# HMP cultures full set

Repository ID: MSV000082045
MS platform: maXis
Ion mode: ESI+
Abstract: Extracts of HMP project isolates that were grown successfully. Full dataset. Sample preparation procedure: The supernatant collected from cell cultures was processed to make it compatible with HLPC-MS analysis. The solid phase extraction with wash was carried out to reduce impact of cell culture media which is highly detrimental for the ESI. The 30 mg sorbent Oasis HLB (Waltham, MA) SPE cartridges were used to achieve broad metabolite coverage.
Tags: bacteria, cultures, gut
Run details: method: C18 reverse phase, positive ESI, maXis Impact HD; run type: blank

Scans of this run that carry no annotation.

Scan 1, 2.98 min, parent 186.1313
75.0255 / 98
79.0209 / 58
89.0417 / 44
93.0375 / 31
99.0624 / 54
107.0518 / 35
121.0674 / 39
127.0930 / 294
145.1046 / 388
146.1065 / 43
163.1146 / 1000
164.1167 / 102
181.1259 / 130
186.1315 / 94

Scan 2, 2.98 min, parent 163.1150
75.0264 / 211
109.0196 / 234
116.9708 / 168
119.0491 / 305
127.0864 / 281
128.0514 / 977
137.0554 / 1000
139.0796 / 176
140.0616 / 473
145.1068 / 219
149.0606 / 438
151.0663 / 309
160.0722 / 387
163.1116 / 234

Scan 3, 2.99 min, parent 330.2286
121.0134 / 1000
137.0089 / 796
138.0093 / 120
139.0027 / 128
139.0217 / 107
153.0038 / 683
155.0178 / 268
171.0113 / 284
205.1083 / 169
223.1138 / 453
224.1185 / 107
239.1136 / 129
307.2111 / 604
308.2122 / 302

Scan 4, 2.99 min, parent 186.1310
75.0263 / 99
79.0206 / 45
89.0418 / 52
99.0625 / 39
107.0518 / 37
121.0689 / 32
127.0934 / 286
128.0947 / 34
145.1047 / 394
146.1057 / 45
163.1150 / 1000
164.1188 / 124
181.1249 / 129
186.1310 / 107

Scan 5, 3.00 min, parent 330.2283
121.0143 / 778
122.0166 / 178
123.0114 / 137
137.0075 / 1000
153.0040 / 476
155.0165 / 225
171.0133 / 437
205.1108 / 256
223.1186 / 872
224.1228 / 183
239.1137 / 492
289.2007 / 252
307.2124 / 948
308.2141 / 284

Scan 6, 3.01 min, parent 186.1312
75.0256 / 124
79.0202 / 40
89.0412 / 41
93.0368 / 48
99.0622 / 43
107.0526 / 42
127.0935 / 258
128.0959 / 39
145.1046 / 390
146.1055 / 45
163.1150 / 1000
164.1157 / 111
181.1262 / 165
186.1302 / 92

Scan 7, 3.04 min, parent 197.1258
98.0640 / 45
104.9803 / 44
109.0998 / 45
124.1190 / 72
153.0705 / 64
154.0743 / 112
163.0494 / 52
164.0786 / 44
166.0764 / 52
169.1350 / 75
174.0729 / 52
179.1068 / 45
191.0322 / 45
197.1285 / 1000

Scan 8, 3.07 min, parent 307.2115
121.0129 / 611
122.0147 / 100
137.0076 / 597
153.0025 / 392
155.0190 / 108
171.0133 / 348
172.0157 / 60
205.1105 / 115
221.1006 / 117
223.1181 / 651
224.1193 / 110
239.1132 / 363
289.2016 / 110
307.2120 / 1000

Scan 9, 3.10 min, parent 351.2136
163.1099 / 174
169.1215 / 198
178.0978 / 261
199.0090 / 206
205.0873 / 150
206.0882 / 198
222.1223 / 154
223.1387 / 194
252.1352 / 166
263.1649 / 360
305.1800 / 245
333.2053 / 158
349.2025 / 1000
351.2172 / 976

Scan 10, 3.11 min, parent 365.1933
97.0650 / 215
109.1010 / 279
139.0323 / 434
151.0704 / 210
153.0517 / 228
165.0515 / 201
181.0456 / 251
193.1219 / 224
228.9991 / 297
263.1262 / 219
305.1618 / 224
307.1684 / 343
363.1762 / 361
365.1946 / 1000

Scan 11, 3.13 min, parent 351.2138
81.0678 / 184
99.0438 / 170
107.0474 / 215
125.0265 / 153
139.0414 / 146
193.0813 / 149
193.1186 / 201
209.0800 / 201
237.1110 / 177
251.1231 / 163
293.1807 / 142
333.2030 / 278
349.1934 / 354
351.2119 / 1000

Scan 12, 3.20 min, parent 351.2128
104.0313 / 127
125.0214 / 131
136.0398 / 151
151.0778 / 175
165.0562 / 155
181.0483 / 195
191.1153 / 191
193.1199 / 116
195.0560 / 127
216.1054 / 127
263.1554 / 159
320.0401 / 131
349.1961 / 689
351.2133 / 1000

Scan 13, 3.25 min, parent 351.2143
80.0239 / 232
137.0288 / 189
151.0706 / 206
165.0512 / 189
209.0830 / 232
223.0966 / 202
247.1323 / 193
251.1264 / 223
265.1406 / 185
291.1876 / 245
309.1516 / 172
333.2105 / 202
349.1929 / 1000
351.2150 / 841

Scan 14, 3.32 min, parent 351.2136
79.0541 / 167
108.9180 / 162
149.0592 / 232
150.0684 / 172
181.0470 / 182
193.1213 / 212
208.1086 / 202
223.0920 / 177
249.1103 / 308
249.1550 / 288
263.1611 / 394
301.9603 / 197
349.1986 / 1000
351.2092 / 545

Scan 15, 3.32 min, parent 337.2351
112.0147 / 216
125.0201 / 191
139.0368 / 186
173.1027 / 162
195.1058 / 186
201.0719 / 152
235.1708 / 167
237.1431 / 216
249.1481 / 191
249.1808 / 216
279.2054 / 186
331.1133 / 314
335.2165 / 1000
337.2380 / 882

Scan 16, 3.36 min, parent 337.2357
109.0648 / 229
166.0936 / 181
167.0668 / 214
181.0868 / 209
193.1185 / 176
235.1713 / 224
239.0964 / 229
248.1070 / 171
249.1818 / 329
253.0740 / 186
274.0842 / 171
334.9202 / 190
335.2172 / 1000
337.2361 / 576

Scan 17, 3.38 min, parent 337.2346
86.0727 / 136
116.9474 / 123
139.0370 / 114
141.0170 / 140
151.0758 / 246
167.9858 / 136
169.9869 / 114
179.0885 / 127
191.0025 / 136
240.1448 / 131
246.0900 / 169
317.2132 / 148
335.1864 / 212
335.2193 / 1000

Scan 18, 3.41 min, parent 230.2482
95.0847 / 96
128.0528 / 40
132.0959 / 39
142.1295 / 42
155.1095 / 28
181.0974 / 131
185.0543 / 39
185.0889 / 31
191.9980 / 34
203.0694 / 49
204.1233 / 42
215.0489 / 46
228.1295 / 45
230.2501 / 1000

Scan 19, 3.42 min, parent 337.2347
95.0866 / 122
123.0409 / 163
159.0020 / 131
180.0707 / 154
193.0782 / 154
195.1229 / 172
208.1248 / 127
209.1148 / 127
227.0404 / 149
266.9829 / 136
290.8949 / 149
315.0637 / 149
335.0259 / 136
335.2136 / 1000

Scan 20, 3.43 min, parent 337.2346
93.0303 / 118
125.0204 / 158
136.0602 / 124
137.0583 / 133
163.0705 / 133
178.9883 / 121
183.0560 / 102
207.1026 / 124
235.1691 / 130
249.1823 / 316
253.0922 / 111
319.2220 / 124
335.2149 / 1000
337.2318 / 669

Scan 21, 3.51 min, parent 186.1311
83.0838 / 124
113.9621 / 135
117.0182 / 113
127.0904 / 391
134.0244 / 127
145.1046 / 410
149.1326 / 201
150.0622 / 127
163.1140 / 1000
164.1194 / 504
167.0287 / 130
167.1458 / 190
181.1259 / 240
186.1315 / 204

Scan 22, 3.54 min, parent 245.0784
83.0408 / 33
85.0649 / 33
98.0589 / 41
120.0792 / 148
172.9916 / 41
184.1218 / 44
185.0219 / 36
189.1375 / 36
199.9174 / 49
217.1414 / 53
218.1291 / 66
229.0486 / 40
234.1397 / 40
245.0786 / 1000

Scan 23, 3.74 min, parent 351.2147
178.0981 / 221
180.0755 / 161
181.0460 / 171
193.0874 / 229
195.1002 / 154
221.1249 / 232
235.1325 / 322
237.1011 / 179
249.1101 / 221
249.1464 / 164
263.1638 / 364
265.1388 / 171
349.2007 / 225
351.2137 / 1000

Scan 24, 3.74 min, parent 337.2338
125.0186 / 292
132.9799 / 117
149.0974 / 100
174.9721 / 117
179.1053 / 107
207.1131 / 114
221.1093 / 142
239.0831 / 146
263.1969 / 132
291.0820 / 128
291.1968 / 142
318.6850 / 125
319.1897 / 107
335.2161 / 1000

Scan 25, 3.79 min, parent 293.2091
81.0210 / 76
83.0842 / 85
113.0550 / 76
164.1138 / 79
167.0312 / 82
193.1600 / 85
231.1276 / 88
238.1897 / 106
272.1081 / 127
277.2130 / 136
287.1083 / 94
289.1320 / 142
291.1157 / 76
293.2080 / 1000

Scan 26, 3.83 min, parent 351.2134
125.0211 / 148
165.0831 / 158
195.0623 / 296
207.1016 / 254
209.0826 / 144
221.1490 / 275
237.1073 / 230
263.1265 / 203
277.1522 / 148
280.0419 / 161
313.2898 / 175
329.0953 / 172
349.1985 / 261
351.2150 / 1000

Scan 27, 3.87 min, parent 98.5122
77.9999 / 215
86.0073 / 160
87.0042 / 1000
90.9509 / 137
95.0102 / 142
96.0099 / 457

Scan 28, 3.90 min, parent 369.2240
108.0168 / 130
125.0210 / 1000
128.9870 / 157
151.0765 / 171
153.1279 / 144
169.1024 / 287
221.9782 / 134
223.1401 / 148
243.0638 / 153
279.1394 / 213
323.2230 / 181
353.2130 / 130
367.2629 / 171
369.2268 / 245

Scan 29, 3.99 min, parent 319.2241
90.9471 / 103
139.1115 / 130
146.9531 / 99
159.0493 / 153
186.9974 / 115
233.1016 / 107
246.1461 / 172
257.1483 / 99
259.0370 / 103
277.1391 / 99
281.1914 / 103
299.1386 / 99
317.2017 / 111
319.2257 / 1000

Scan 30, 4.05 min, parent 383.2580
163.0138 / 84
182.9960 / 101
203.1084 / 98
203.1443 / 136
223.1585 / 118
225.9955 / 101
241.0925 / 108
253.1832 / 94
255.0526 / 115
301.0195 / 98
345.1531 / 87
375.2211 / 101
381.2406 / 428
383.2558 / 1000

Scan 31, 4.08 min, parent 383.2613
127.1024 / 104
134.9733 / 128
137.0537 / 128
165.1405 / 104
223.0940 / 104
225.0463 / 125
231.1521 / 104
301.0378 / 104
315.1255 / 125
342.9769 / 104
381.2411 / 858
381.3254 / 118
381.3692 / 118
383.2623 / 1000

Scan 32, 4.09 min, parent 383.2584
80.9481 / 136
129.0459 / 107
175.0048 / 88
222.1168 / 130
254.0199 / 110
267.1140 / 94
269.1191 / 94
280.1461 / 110
321.0627 / 84
321.0829 / 81
323.2469 / 81
381.2480 / 640
381.3330 / 110
383.2615 / 1000

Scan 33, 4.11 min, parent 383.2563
108.9954 / 119
109.1275 / 140
132.9638 / 202
133.9702 / 136
140.9855 / 107
217.9431 / 123
251.1674 / 119
305.0566 / 111
321.0501 / 156
343.1438 / 128
354.2095 / 140
362.0916 / 111
381.2437 / 881
383.2617 / 1000

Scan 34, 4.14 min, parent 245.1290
83.0629 / 452
91.0536 / 466
113.0517 / 411
115.0078 / 384
118.9826 / 356
120.0883 / 411
148.0480 / 411
154.0712 / 507
158.9970 / 343
189.1319 / 836
202.1196 / 617
212.1481 / 1000
215.9743 / 507
222.1056 / 493

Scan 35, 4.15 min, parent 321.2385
84.9581 / 236
115.0750 / 200
150.9344 / 164
151.0736 / 243
157.0978 / 200
215.0977 / 172
239.0742 / 207
255.9714 / 150
272.1667 / 250
281.2076 / 172
292.2193 / 172
297.2064 / 236
303.1570 / 186
319.2232 / 1000

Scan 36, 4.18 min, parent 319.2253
77.0021 / 100
79.0177 / 165
83.0786 / 174
110.0114 / 174
176.0928 / 143
181.1561 / 100
214.1143 / 152
215.0732 / 135
218.1264 / 104
257.0945 / 122
285.1355 / 109
298.2239 / 130
317.2166 / 122
319.2252 / 1000

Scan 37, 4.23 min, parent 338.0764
125.0198 / 612
139.0396 / 183
163.0752 / 178
180.0998 / 183
207.1312 / 215
223.1364 / 277
235.1673 / 194
263.1916 / 225
285.1194 / 189
299.0654 / 309
335.9825 / 189
336.1807 / 194
336.2238 / 293
338.0773 / 1000

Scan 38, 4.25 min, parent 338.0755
80.0224 / 354
125.0198 / 1000
137.0570 / 596
154.0235 / 333
163.1085 / 333
165.0532 / 374
168.0738 / 404
206.9179 / 343
207.1327 / 374
249.1859 / 555
263.1613 / 414
277.2118 / 404
336.2201 / 343
338.0737 / 980

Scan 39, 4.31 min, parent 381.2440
85.0641 / 111
127.0387 / 100
178.9984 / 100
191.0467 / 90
201.1115 / 86
235.1183 / 111
237.0863 / 114
267.1000 / 121
291.1009 / 107
307.1128 / 111
315.0709 / 111
323.1560 / 114
361.2332 / 93
381.2437 / 1000

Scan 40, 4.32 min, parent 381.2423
129.0710 / 91
141.0228 / 82
149.0978 / 88
199.0570 / 106
233.1707 / 91
259.9378 / 85
275.1846 / 91
293.1310 / 82
297.0170 / 97
319.0644 / 103
321.6788 / 94
346.2169 / 97
367.1864 / 79
381.2412 / 1000

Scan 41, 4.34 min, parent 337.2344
125.0194 / 191
137.0594 / 191
151.0713 / 169
165.0880 / 212
167.0622 / 195
193.0866 / 411
221.1165 / 186
235.1308 / 165
235.1664 / 263
249.1808 / 449
263.1602 / 233
277.1773 / 220
335.2166 / 801
337.2358 / 1000

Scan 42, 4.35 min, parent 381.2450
97.0152 / 63
102.9689 / 61
177.0061 / 66
198.9680 / 69
208.0038 / 77
220.0577 / 99
232.0860 / 96
283.1253 / 94
314.1866 / 91
336.0794 / 80
356.9066 / 77
374.0441 / 83
379.2245 / 69
381.2433 / 1000

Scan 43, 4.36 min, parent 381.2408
77.0051 / 106
98.0336 / 131
125.0275 / 106
131.0869 / 110
142.9689 / 144
155.0097 / 102
169.0094 / 123
181.1017 / 165
215.0709 / 119
303.1215 / 106
319.0486 / 161
320.0461 / 106
362.1766 / 106
381.2453 / 1000

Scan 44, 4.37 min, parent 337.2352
123.0401 / 234
125.0211 / 590
137.0565 / 307
139.0379 / 381
154.9989 / 197
167.0670 / 234
193.0842 / 156
221.1081 / 160
249.1778 / 316
265.1810 / 254
317.1668 / 160
319.2198 / 180
335.2220 / 500
337.2370 / 1000

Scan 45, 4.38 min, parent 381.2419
88.0727 / 78
166.0147 / 114
174.9947 / 99
204.1817 / 84
232.0361 / 126
247.0137 / 114
253.0983 / 78
262.9341 / 99
303.0742 / 75
307.0756 / 99
319.0487 / 184
353.0916 / 84
353.1983 / 93
381.2462 / 1000

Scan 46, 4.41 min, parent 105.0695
82.0052 / 155
105.0703 / 1000

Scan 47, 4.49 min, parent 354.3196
75.0249 / 226
95.0128 / 233
113.0795 / 253
117.0725 / 184
125.0162 / 316
147.0833 / 260
149.1010 / 222
151.0766 / 174
163.1157 / 184
295.2755 / 174
313.2921 / 403
331.3021 / 1000
332.3079 / 476
354.3174 / 271

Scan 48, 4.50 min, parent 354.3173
75.0271 / 217
77.0046 / 301
85.1000 / 170
97.1027 / 159
111.1187 / 192
117.0735 / 214
121.0671 / 409
137.0538 / 257
157.0313 / 192
251.0996 / 152
267.1949 / 167
313.2882 / 670
331.3021 / 1000
332.3082 / 503

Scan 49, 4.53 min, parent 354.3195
75.0236 / 180
77.0051 / 445
95.0140 / 200
99.0607 / 290
125.0204 / 176
149.0986 / 388
183.0651 / 224
221.1437 / 224
267.1946 / 216
307.0762 / 171
313.2923 / 363
314.2830 / 302
331.3051 / 1000
354.3248 / 245

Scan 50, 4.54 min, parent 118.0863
117.0514 / 113
118.0840 / 1000
118.2809 / 49

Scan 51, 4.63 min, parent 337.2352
107.0448 / 256
109.0295 / 438
125.0208 / 350
137.0564 / 625
139.0336 / 256
152.0790 / 236
191.1018 / 301
193.1076 / 286
207.0905 / 241
209.1048 / 222
221.1525 / 335
249.1840 / 532
335.2166 / 434
337.2365 / 1000

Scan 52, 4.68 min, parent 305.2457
134.0593 / 92
137.0906 / 113
163.0199 / 89
166.1405 / 96
191.1177 / 89
195.0648 / 99
199.0018 / 117
211.1979 / 106
211.9739 / 85
212.1479 / 124
215.0914 / 85
227.0954 / 92
255.0531 / 85
305.2441 / 1000

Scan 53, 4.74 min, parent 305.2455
81.0681 / 142
114.9432 / 119
139.0503 / 156
152.9996 / 115
171.0677 / 128
187.1105 / 115
223.1193 / 220
225.0435 / 151
239.1158 / 202
242.1381 / 119
261.1454 / 133
267.0176 / 128
286.1044 / 119
305.2486 / 1000

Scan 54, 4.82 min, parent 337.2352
111.0040 / 290
125.0214 / 1000
137.0605 / 314
139.0361 / 435
153.0503 / 203
167.0323 / 290
179.0663 / 193
179.0991 / 213
193.0797 / 237
207.0996 / 193
223.1302 / 232
249.1852 / 696
335.2151 / 256
337.2336 / 816

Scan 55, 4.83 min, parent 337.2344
121.0578 / 247
123.0418 / 209
125.0177 / 1000
139.0388 / 264
167.0243 / 172
179.0677 / 209
179.1053 / 347
221.1147 / 268
223.1350 / 201
235.1343 / 310
249.1867 / 460
335.2258 / 230
335.3090 / 209
337.2337 / 603

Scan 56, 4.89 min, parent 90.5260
77.9979 / 288
79.0193 / 498
87.0036 / 1000
88.0227 / 590

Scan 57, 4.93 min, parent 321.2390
125.0170 / 54
125.1196 / 54
143.1078 / 52
154.9385 / 48
177.9828 / 61
183.0248 / 52
197.0880 / 54
210.0590 / 61
252.1637 / 54
300.9248 / 70
306.1799 / 61
319.1688 / 48
319.2222 / 469
321.2376 / 1000

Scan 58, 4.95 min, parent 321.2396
137.0566 / 110
138.9332 / 74
152.0425 / 77
165.0941 / 82
174.9451 / 71
212.0809 / 99
235.0800 / 115
263.1995 / 99
279.1512 / 77
281.0821 / 74
286.1704 / 85
299.1044 / 118
319.2254 / 701
321.2393 / 1000

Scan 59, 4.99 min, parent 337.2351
93.0284 / 159
107.0439 / 168
125.0225 / 688
126.1387 / 159
151.0294 / 159
156.9507 / 154
167.0480 / 226
193.0877 / 380
249.1897 / 664
250.1827 / 154
277.2147 / 255
319.2191 / 221
335.2184 / 308
337.2363 / 1000

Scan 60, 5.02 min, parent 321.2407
104.0543 / 42
115.0113 / 39
140.0468 / 32
149.1167 / 36
153.0194 / 45
182.0993 / 35
217.0729 / 34
283.1172 / 34
300.7451 / 41
302.9986 / 35
307.1960 / 34
319.0653 / 38
319.2257 / 471
321.2391 / 1000

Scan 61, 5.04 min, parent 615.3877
125.0211 / 248
193.1136 / 74
277.2120 / 108
301.1417 / 577
302.1259 / 94
305.2376 / 102
310.1742 / 78
335.1884 / 72
335.2261 / 156
337.1962 / 108
337.2364 / 1000
338.2411 / 192
339.2443 / 90
357.2330 / 76

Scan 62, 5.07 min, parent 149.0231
121.0236 / 98
122.0324 / 62
130.9302 / 38
131.9355 / 53
133.0671 / 115
149.0249 / 1000

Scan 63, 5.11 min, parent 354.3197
75.0233 / 205
77.0079 / 528
79.0225 / 226
93.0356 / 146
99.0573 / 212
101.0593 / 153
117.0714 / 316
129.0718 / 163
135.0844 / 191
223.0432 / 146
295.1893 / 139
313.3011 / 583
331.3049 / 1000
332.3039 / 556

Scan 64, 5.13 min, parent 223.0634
109.0999 / 260
114.9521 / 244
137.0438 / 237
159.9677 / 298
169.9456 / 221
170.1149 / 275
181.0790 / 229
188.1221 / 282
191.0001 / 565
192.1266 / 359
196.1187 / 260
207.0388 / 321
209.0094 / 588
223.0648 / 1000

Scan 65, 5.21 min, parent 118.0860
89.0344 / 121
118.0868 / 1000

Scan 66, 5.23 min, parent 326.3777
77.0100 / 109
95.0165 / 462
133.1025 / 70
137.1367 / 74
139.0778 / 70
141.0731 / 77
149.0288 / 83
158.9591 / 70
160.9434 / 72
186.2228 / 215
227.0850 / 68
285.2749 / 183
314.2550 / 91
326.3802 / 1000

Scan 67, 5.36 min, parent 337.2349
109.0253 / 224
123.0415 / 492
125.0220 / 1000
139.0326 / 659
165.0557 / 240
172.0768 / 150
179.0666 / 646
193.0834 / 276
207.1360 / 215
249.1852 / 907
277.2122 / 187
293.1342 / 159
335.2171 / 301
337.2359 / 898

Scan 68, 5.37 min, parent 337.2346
123.0391 / 271
125.0213 / 968
126.0322 / 156
137.0574 / 174
139.0373 / 638
165.0527 / 216
179.0704 / 523
207.1327 / 161
209.1260 / 156
209.1473 / 161
249.1835 / 1000
289.1705 / 271
335.2256 / 174
337.2336 / 844

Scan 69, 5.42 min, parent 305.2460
85.0296 / 130
107.0301 / 110
121.0169 / 220
132.0224 / 155
153.0165 / 195
158.9950 / 125
161.0067 / 125
197.1034 / 110
215.1376 / 185
223.1273 / 470
244.8880 / 105
285.1382 / 125
303.1613 / 105
305.2472 / 1000

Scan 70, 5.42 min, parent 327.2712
77.0060 / 1000
95.0158 / 175
135.0941 / 95
149.0500 / 120
170.9944 / 104
223.1258 / 86
276.0260 / 107
282.0640 / 86
285.0032 / 86
293.2745 / 83
305.0380 / 86
305.2430 / 104
307.2079 / 101
327.2722 / 703

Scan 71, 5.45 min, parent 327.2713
77.0045 / 1000
95.0182 / 108
99.0597 / 153
101.0431 / 141
109.0438 / 129
139.0880 / 112
162.1023 / 108
163.1257 / 112
187.0727 / 165
190.0753 / 125
209.1178 / 112
255.1107 / 141
310.3219 / 120
327.2732 / 707

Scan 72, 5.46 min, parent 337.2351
109.0276 / 124
111.0051 / 203
125.0210 / 676
137.0533 / 142
139.0367 / 1000
165.0551 / 212
166.0588 / 233
179.0673 / 151
263.1946 / 191
271.1576 / 142
289.1763 / 139
295.2190 / 146
335.2211 / 133
337.2340 / 545

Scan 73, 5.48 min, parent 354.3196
75.0255 / 562
77.0057 / 687
89.0396 / 265
95.0153 / 293
96.0161 / 217
99.0602 / 297
113.0776 / 402
117.0726 / 707
147.0857 / 257
295.2778 / 313
313.2965 / 799
331.3016 / 1000
332.3016 / 281
354.3217 / 510

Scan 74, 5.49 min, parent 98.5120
77.9978 / 94
79.0165 / 321
86.0104 / 142
87.0033 / 1000
90.9440 / 110
96.0107 / 309
97.0083 / 49

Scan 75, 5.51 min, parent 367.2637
99.1160 / 129
123.0465 / 125
228.1564 / 113
251.1296 / 117
288.1369 / 117
307.2786 / 148
321.0963 / 156
336.6635 / 121
359.2234 / 129
365.1342 / 117
365.2181 / 141
365.2534 / 223
365.2868 / 129
367.2619 / 1000

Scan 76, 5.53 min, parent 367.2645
96.9822 / 78
132.9591 / 73
140.9891 / 70
179.0021 / 154
193.0562 / 73
236.1194 / 81
237.1233 / 70
243.1265 / 81
276.9880 / 73
277.2180 / 142
306.0795 / 78
329.1571 / 81
335.6603 / 70
367.2609 / 1000

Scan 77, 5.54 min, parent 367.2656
96.9984 / 87
123.0395 / 79
139.0049 / 135
148.9841 / 87
153.0107 / 106
169.1093 / 71
182.1479 / 87
186.0898 / 93
249.1832 / 98
250.9315 / 93
304.1437 / 74
327.1919 / 90
365.1223 / 74
367.2615 / 1000

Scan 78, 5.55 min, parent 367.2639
124.9869 / 95
132.9619 / 161
153.1071 / 103
181.0343 / 114
183.0246 / 99
193.9677 / 125
212.1114 / 103
231.0985 / 125
295.1204 / 103
300.9184 / 114
323.2658 / 121
335.0569 / 106
349.2969 / 95
367.2653 / 1000

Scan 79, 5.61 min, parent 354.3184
75.0249 / 211
77.0040 / 163
95.0164 / 132
97.0456 / 111
99.0626 / 254
113.0761 / 204
117.0724 / 214
131.0887 / 316
147.0847 / 149
313.2929 / 510
314.2920 / 181
331.3031 / 1000
332.3069 / 215
354.3221 / 170

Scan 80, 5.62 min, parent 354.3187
75.0253 / 110
77.0049 / 236
79.0211 / 130
95.0148 / 135
113.0790 / 79
117.0720 / 238
131.0873 / 205
147.0823 / 127
295.2862 / 84
313.2929 / 531
314.2952 / 126
331.3033 / 1000
332.3063 / 222
354.3191 / 168

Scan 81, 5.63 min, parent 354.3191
75.0258 / 156
77.0060 / 326
79.0201 / 96
99.0597 / 79
113.0776 / 110
117.0702 / 123
131.0889 / 300
147.0861 / 165
295.2846 / 110
313.2921 / 439
314.2938 / 130
331.3032 / 1000
332.3053 / 143
354.3158 / 175

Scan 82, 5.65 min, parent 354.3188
75.0246 / 132
77.0056 / 258
85.0475 / 141
101.0405 / 301
117.0735 / 139
129.0735 / 137
131.0843 / 161
295.2812 / 204
296.2839 / 247
313.2927 / 751
314.2913 / 154
331.3026 / 1000
332.3002 / 297
333.3015 / 148

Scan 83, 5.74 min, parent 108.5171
77.0016 / 55
77.9981 / 143
80.0572 / 58
86.0121 / 128
86.9742 / 70
87.0032 / 1000
88.0975 / 67
90.9011 / 119
93.0555 / 88
97.0087 / 79

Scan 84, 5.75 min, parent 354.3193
75.0248 / 91
77.0049 / 241
89.0425 / 148
95.0149 / 118
99.0622 / 230
113.0779 / 88
117.0737 / 135
131.0890 / 168
147.0836 / 278
295.2863 / 119
313.2930 / 496
331.3026 / 1000
332.3094 / 108
354.3159 / 108

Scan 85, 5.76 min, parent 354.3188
75.0245 / 338
77.0051 / 264
89.0404 / 166
99.0619 / 159
113.0780 / 176
117.0736 / 270
131.0889 / 562
147.0811 / 195
295.2810 / 349
313.2907 / 928
314.2923 / 229
331.3020 / 1000
332.3057 / 276
354.3238 / 254

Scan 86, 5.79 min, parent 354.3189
75.0257 / 177
77.0050 / 241
89.0417 / 85
99.0634 / 101
113.0801 / 89
117.0721 / 306
131.0882 / 291
147.0811 / 122
295.2798 / 276
313.2915 / 506
314.2969 / 117
331.3038 / 1000
332.3073 / 276
354.3211 / 86

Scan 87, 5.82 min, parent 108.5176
77.9631 / 53
78.0007 / 316
82.9931 / 79
86.0016 / 113
87.0043 / 1000
88.0056 / 124
90.9485 / 75
95.0104 / 102
95.0293 / 139
96.0097 / 507

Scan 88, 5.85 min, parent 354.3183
75.0256 / 311
77.0051 / 465
79.0219 / 174
99.0633 / 171
113.0793 / 221
117.0732 / 144
127.0959 / 188
131.0867 / 184
147.0829 / 178
295.2814 / 296
313.2932 / 537
331.3036 / 1000
332.3020 / 241
354.3180 / 215

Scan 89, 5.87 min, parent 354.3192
77.0057 / 462
95.0154 / 162
99.0619 / 188
107.0518 / 130
113.0763 / 206
117.0726 / 317
121.0704 / 137
131.0871 / 264
147.0821 / 203
313.2925 / 634
314.2968 / 174
331.3032 / 1000
332.3037 / 271
354.3188 / 141

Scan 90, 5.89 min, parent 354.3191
75.0264 / 162
77.0051 / 261
79.0215 / 123
95.0159 / 123
113.0780 / 126
117.0730 / 342
131.0881 / 306
147.0836 / 227
295.2821 / 224
313.2937 / 644
331.3036 / 1000
332.3072 / 133
349.3220 / 96
354.3177 / 177

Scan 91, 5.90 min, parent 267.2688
83.0818 / 141
95.0873 / 92
100.9731 / 159
149.1371 / 104
159.0111 / 131
160.0840 / 98
176.0954 / 187
185.1257 / 229
194.1337 / 180
197.0893 / 107
203.1413 / 220
212.1467 / 743
221.1503 / 1000
243.1062 / 95
